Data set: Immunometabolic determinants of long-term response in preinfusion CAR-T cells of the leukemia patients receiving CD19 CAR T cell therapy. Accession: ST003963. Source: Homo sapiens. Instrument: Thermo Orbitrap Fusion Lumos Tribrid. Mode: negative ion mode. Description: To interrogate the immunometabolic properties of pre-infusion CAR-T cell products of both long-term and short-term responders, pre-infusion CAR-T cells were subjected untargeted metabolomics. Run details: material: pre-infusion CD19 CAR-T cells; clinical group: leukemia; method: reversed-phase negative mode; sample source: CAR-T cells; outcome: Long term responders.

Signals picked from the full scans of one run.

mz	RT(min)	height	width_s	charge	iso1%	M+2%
322.8983	0.05	6.6e4	2	-	-	-
476.7766	0.09	3.1e5	9	-	-	-
202.0611	0.09	1.9e5	4	-	-	-
622.7073	0.09	1.7e5	6	-	-	-
472.7609	0.09	1.2e5	6	1	17	36
486.7662	0.09	1.1e5	6	-	-	-
544.6912	0.09	8.3e4	6	1	20	-
567.7272	0.09	7.2e4	6	-	-	-
669.6535	0.09	6.3e4	6	-	-	-
768.6378	0.09	6.0e4	6	-	-	-
673.6508	0.09	5.8e4	11	-	-	-
817.5786	0.09	5.7e4	8	1	45	52
474.7813	0.09	5.3e4	8	-	-	-
112.9857	0.10	2.5e5	5	-	-	-
111.0201	0.10	1.2e5	6	-	-	-
599.7175	0.11	3.1e5	11	-	-	-
145.9419	0.11	1.7e5	21	-	-	-
671.6489	0.11	1.4e5	11	-	-	-
404.8466	0.11	1.4e5	12	-	-	-
196.8951	0.11	1.1e5	19	-	-	-
298.8353	0.11	8.7e4	10	-	-	-
138.9070	0.11	8.1e4	14	-	-	-
141.0307	0.11	7.1e4	48	-	-	-
118.9270	0.11	6.5e4	4	-	-	-
137.0358	0.11	6.4e4	6	-	-	-
624.7081	0.11	5.6e4	9	-	-	-
166.0511	0.11	5.3e4	34	-	-	-
202.0963	0.12	2.6e5	2	-	-	-
202.0995	0.12	2.0e5	5	-	-	-
202.4748	0.12	1.7e5	2	-	-	-
202.1025	0.12	1.3e5	3	-	-	-
121.0296	0.12	1.2e5	49	-	-	-
138.0198	0.12	7.6e4	41	-	-	-
149.0245	0.12	6.6e4	40	-	-	-
154.0149	0.12	5.5e4	23	-	-	-
202.0580	0.13	3.3e5	3	-	-	-
201.6863	0.13	1.3e5	19	-	-	-
152.0355	0.14	5.3e4	45	-	-	-
112.9994	0.16	4.0e5	7	1	4	-
117.9288	0.16	2.9e5	6	-	-	-
113.0245	0.16	8.2e4	48	-	-	-
135.0448	0.16	6.6e4	48	-	-	-
137.0245	0.16	6.3e4	49	-	-	-
202.0994	0.17	2.7e5	3	-	-	-
451.7916	0.17	1.4e5	13	-	-	-
601.7180	0.17	1.1e5	10	-	-	-
667.7053	0.17	8.5e4	13	1	21	-
600.7195	0.17	6.7e4	12	-	-	-
105.9360	0.17	6.2e4	22	-	-	-
123.0089	0.17	6.0e4	46	-	-	-
598.7200	0.17	5.7e4	11	-	-	-
654.6455	0.17	5.7e4	11	-	-	-
115.0151	0.17	5.0e4	48	-	-	-
656.7157	0.18	1.1e5	15	1	29	-
362.7842	0.18	8.9e4	11	-	-	-
597.7222	0.18	7.9e4	10	-	-	-
716.6454	0.18	7.4e4	9	-	-	-
566.7206	0.18	5.5e4	13	-	-	-
112.0154	0.18	5.5e4	48	-	-	-
134.8655	0.19	3.9e5	11	-	-	-
126.9052	0.19	3.1e5	7	-	-	-
136.8631	0.19	1.5e5	11	-	-	-
201.6829	0.19	1.4e5	3	-	-	-
182.8970	0.19	1.3e5	15	-	-	-
466.7945	0.19	1.2e5	12	-	-	-
131.0351	0.19	1.1e5	47	-	-	-
443.7580	0.19	8.3e4	9	-	-	-
202.1120	0.19	6.5e4	5	-	-	-
170.8712	0.19	6.3e4	16	-	-	-
136.9100	0.20	2.4e5	16	-	-	-
127.0151	0.20	1.9e5	53	-	-	-
297.8274	0.20	1.7e5	21	-	-	-
197.8910	0.20	1.2e5	12	-	-	-
452.7902	0.20	1.0e5	11	-	-	-
420.7896	0.20	8.6e4	18	-	-	-
457.7834	0.20	8.2e4	12	-	-	-
320.8867	0.20	7.6e4	23	-	-	-
644.7152	0.20	7.0e4	11	-	-	-
324.8464	0.20	6.8e4	15	-	-	-
299.8249	0.20	5.8e4	16	-	-	-
172.8680	0.20	5.1e4	9	-	-	-
568.7197	0.20	5.0e4	9	-	-	-
112.9994	0.21	4.0e5	9	-	-	-
126.9051	0.21	2.9e5	19	-	-	-
111.0201	0.21	1.5e5	44	-	-	-
469.7812	0.22	3.0e5	35	-	-	-
202.0612	0.22	2.9e5	18	-	-	-
305.8610	0.22	2.8e5	18	-	-	-
521.7741	0.22	2.5e5	11	-	-	-
455.7874	0.22	2.1e5	18	1	16	-
375.8437	0.22	2.1e5	22	-	-	-
496.7892	0.22	1.4e5	18	-	-	-
570.7144	0.22	1.1e5	11	-	-	-
494.7902	0.22	1.1e5	14	-	-	-
306.8593	0.22	1.1e5	30	-	-	-
395.7808	0.22	8.6e4	34	-	-	-
611.7177	0.22	8.0e4	15	-	-	-
106.9438	0.22	8.0e4	42	-	-	-
465.7871	0.22	6.6e4	15	-	-	-
126.8812	0.22	6.1e4	10	-	-	-
159.8871	0.22	5.4e4	14	-	-	-
309.9635	0.22	5.1e4	14	-	-	-
290.8539	0.23	2.0e5	22	-	-	-
263.8662	0.23	1.5e5	15	-	-	-
258.9159	0.23	1.3e5	23	-	-	-
128.0355	0.23	1.3e5	52	-	-	-
615.7118	0.23	1.1e5	24	-	-	-
274.8589	0.23	7.8e4	35	-	-	-
246.8639	0.23	7.2e4	18	-	-	-
156.8951	0.23	7.0e4	41	-	-	-
148.9189	0.23	6.9e4	45	-	-	-
523.7746	0.23	6.9e4	18	-	-	-
511.7923	0.23	6.9e4	19	-	-	-
217.8609	0.23	6.4e4	33	-	-	-
128.0103	0.26	6.0e4	46	-	-	-
114.9342	0.27	1.9e5	9	-	-	-
201.6833	0.27	1.1e5	3	-	-	-
497.7882	0.27	6.0e4	32	-	-	-
492.7712	0.30	6.1e4	24	-	-	-
161.8942	0.30	5.3e4	40	-	-	-
179.9365	0.31	1.6e5	48	-	-	-
229.8745	0.31	6.2e4	37	-	-	-
202.0517	0.33	7.9e4	5	-	-	-
129.0195	0.34	9.7e4	48	-	-	-
202.0456	0.34	7.7e4	2	-	-	-
187.8892	0.34	5.6e4	37	-	-	-
407.7815	0.35	1.4e5	32	-	-	-
159.8940	0.35	8.1e4	41	-	-	-
190.8888	0.35	7.4e4	41	-	-	-
566.7716	0.35	6.4e4	33	-	-	-
116.0354	0.35	6.0e4	47	-	-	-
118.9270	0.36	1.7e5	12	1	12	-
162.8937	0.36	1.2e5	41	-	-	-
202.4729	0.36	1.2e5	11	-	-	-
160.8929	0.36	8.4e4	40	-	-	-
660.7099	0.36	8.0e4	35	1	22	-
141.9127	0.36	5.4e4	35	-	-	-
304.8696	0.36	5.1e4	37	-	-	-
143.9357	0.41	1.1e5	39	-	-	-
244.8846	0.41	5.5e4	23	-	-	-
135.9021	0.42	3.8e5	32	-	-	-
197.9034	0.42	3.7e5	31	-	-	-
252.9163	0.42	3.4e5	27	-	-	-
125.8733	0.42	1.9e5	27	-	-	-
118.9269	0.42	1.7e5	4	-	-	-
205.9352	0.42	1.4e5	39	-	-	-
199.9004	0.42	1.3e5	32	-	-	-
242.8874	0.42	1.3e5	27	-	-	-
137.8992	0.42	1.3e5	32	-	-	-
127.8704	0.42	1.2e5	27	-	-	-
163.9415	0.42	9.6e4	40	-	-	-
224.9214	0.42	9.1e4	28	-	-	-
122.8943	0.42	8.8e4	28	-	-	-
223.9020	0.42	8.8e4	29	-	-	-
194.9248	0.42	8.2e4	42	-	-	-
159.8603	0.42	7.1e4	27	-	-	-
308.8573	0.42	5.8e4	28	-	-	-
217.8655	0.43	3.7e5	27	-	-	-
157.8632	0.43	1.1e5	26	-	-	-
348.8596	0.43	9.6e4	35	-	-	-
219.8624	0.43	6.0e4	25	-	-	-
102.9336	0.43	5.2e4	31	-	-	-
123.9465	0.44	3.2e5	3	-	-	-
116.9324	0.44	7.6e4	21	-	-	-
146.9315	0.45	5.5e4	39	-	-	-
202.0559	0.47	1.9e5	17	-	-	-
112.9994	0.50	3.6e5	24	-	-	-
116.9320	0.51	6.4e4	18	-	-	-
132.9235	0.54	1.7e5	9	-	-	-
342.8250	0.54	1.2e5	34	-	-	-
278.8533	0.54	1.1e5	35	-	-	-
237.9305	0.54	1.1e5	39	-	-	-
241.8922	0.54	7.8e4	34	-	-	-
463.7683	0.54	6.0e4	24	-	-	-
378.7786	0.55	2.3e5	24	-	-	-
380.8850	0.55	5.4e4	25	-	-	-
537.7687	0.55	5.2e4	26	-	-	-
392.8464	0.55	5.0e4	24	-	-	-
202.1120	0.56	5.5e4	4	-	-	-
285.9087	0.58	1.2e5	39	-	-	-
257.9137	0.58	9.2e4	37	-	-	-
202.0519	0.58	9.1e4	10	-	-	-
420.8413	0.58	3.3e5	25	-	-	-
309.8566	0.58	2.8e5	34	-	-	-
123.9465	0.58	2.6e5	6	-	-	-
101.9412	0.58	1.8e5	32	1	9	-
350.8585	0.58	1.6e5	31	-	-	-
356.8307	0.58	1.1e5	25	-	-	-
324.8588	0.58	7.6e4	29	-	-	-
502.7805	0.58	6.6e4	32	-	-	-
467.7861	0.58	5.6e4	34	-	-	-
114.9342	0.59	3.0e5	22	-	-	-
239.9030	0.59	2.6e5	38	-	-	-
118.9269	0.59	2.2e5	16	-	-	-
500.7848	0.59	1.9e5	34	-	-	-
146.9236	0.59	1.7e5	43	-	-	-
329.8386	0.59	8.9e4	21	-	-	-
173.8715	0.59	7.2e4	28	-	-	-
118.9328	0.59	7.1e4	31	-	-	-
488.8284	0.59	6.0e4	20	-	-	-
